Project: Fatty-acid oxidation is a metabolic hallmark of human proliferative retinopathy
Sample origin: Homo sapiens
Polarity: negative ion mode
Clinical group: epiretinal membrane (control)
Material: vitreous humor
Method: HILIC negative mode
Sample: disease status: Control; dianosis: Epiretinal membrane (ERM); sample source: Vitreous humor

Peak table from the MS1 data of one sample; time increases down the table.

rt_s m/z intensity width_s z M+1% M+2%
235 553.338 2.1e5 2 - - -
235 193.009 2.0e5 4 - - -
235 88.040 1.5e5 5 - - -
235 581.045 2.3e5 3 - - -
235 321.018 2.3e5 2 - - -
235 212.065 3.7e5 11 - - -
235 121.030 2.3e5 6 - - -
235 515.299 1.8e5 3 - - -
235 418.249 1.6e5 2 - - -
235 453.287 1.5e5 2 - - -
235 501.299 3.9e5 2 - - -
235 214.079 1.9e5 3 - - -
235 130.944 1.6e5 2 - - -
235 729.362 1.5e5 2 - - -
235 539.324 1.4e5 2 - - -
235 637.358 1.4e5 3 - - -
236 551.359 2.5e5 5 - - -
236 519.292 1.4e5 2 - - -
236 419.210 1.4e5 2 - - -
236 418.040 1.4e5 2 - - -
236 253.031 1.5e6 5 - - -
236 526.988 3.5e5 4 - - -
236 475.284 3.3e5 2 - - -
236 608.992 2.8e5 2 - - -
236 249.976 2.0e5 6 - - -
236 281.982 1.7e5 2 - - -
236 322.968 1.7e5 3 - - -
236 418.226 1.7e5 1 - - -
236 484.978 1.5e5 2 - - -
236 148.980 1.5e6 2 - - -
236 517.294 4.8e5 2 - - -
236 503.279 4.3e5 2 - - -
236 192.931 3.2e5 3 - - -
236 190.933 2.6e5 2 - - -
236 238.968 2.5e5 3 - - -
236 309.218 2.1e5 2 - - -
236 160.911 2.1e5 6 - - -
236 178.088 1.9e5 1 - - -
236 462.271 1.6e5 2 - - -
236 138.020 1.4e5 6 - - -
236 489.264 1.4e5 2 - - -
237 100.934 5.0e5 4 - - -
237 320.971 4.3e5 4 - - -
237 169.990 2.9e5 2 - - -
237 488.286 2.7e5 2 - - -
237 283.041 2.6e5 2 - - -
237 211.020 2.5e5 2 - - -
237 365.045 1.6e5 1 - - -
237 362.982 1.6e6 4 1 9 30
237 215.054 1.0e6 2 - - -
237 143.032 9.7e5 3 - - -
237 444.985 7.9e5 3 - - -
237 129.017 6.1e5 2 - - -
237 584.382 2.7e5 2 - - -
237 472.281 2.6e5 1 - - -
237 392.993 2.6e5 2 - - -
237 158.912 2.3e5 6 - - -
237 502.943 2.0e5 2 - - -
237 266.963 2.0e5 3 - - -
237 550.329 1.9e5 2 - - -
237 250.109 1.9e5 1 - - -
237 529.294 1.7e5 2 - - -
237 71.014 1.7e5 2 - - -
237 348.966 1.5e5 3 - - -
237 499.281 1.4e5 2 - - -
237 378.930 1.4e5 2 - - -
237 198.976 1.5e6 4 1 5 38
237 515.323 1.4e6 2 1 28 -
237 555.356 1.4e6 2 1 45 -
237 174.002 7.9e5 2 - - -
237 529.339 7.5e5 2 1 23 -
237 524.312 7.5e5 1 - - -
237 282.976 6.9e5 4 - - -
237 498.296 6.5e5 1 - - -
237 567.356 6.4e5 3 - - -
237 557.335 4.7e5 1 - - -
237 571.350 4.1e5 1 - - -
237 117.976 3.9e5 2 - - -
237 581.371 3.8e5 2 - - -
237 257.070 3.5e5 2 - - -
237 512.312 2.7e5 1 - - -
237 538.328 2.7e5 1 - - -
237 473.265 2.6e5 1 - - -
237 583.350 2.3e5 1 - - -
237 528.985 1.9e5 2 - - -
237 536.311 1.9e5 3 - - -
237 522.297 1.8e5 1 - - -
237 100.497 1.8e5 2 - - -
237 111.006 1.7e5 1 - - -
237 689.416 1.5e5 1 - - -
237 598.398 1.5e5 2 - - -
237 597.366 1.4e5 1 - - -
237 540.307 1.3e5 2 - - -
237 338.938 7.5e5 3 - - -
237 186.974 6.4e5 2 - - -
237 269.088 3.1e5 1 - - -
237 402.975 2.7e5 3 - - -
237 446.982 2.3e5 3 - - -
237 228.986 2.2e5 3 - - -
237 329.128 2.2e5 1 - - -
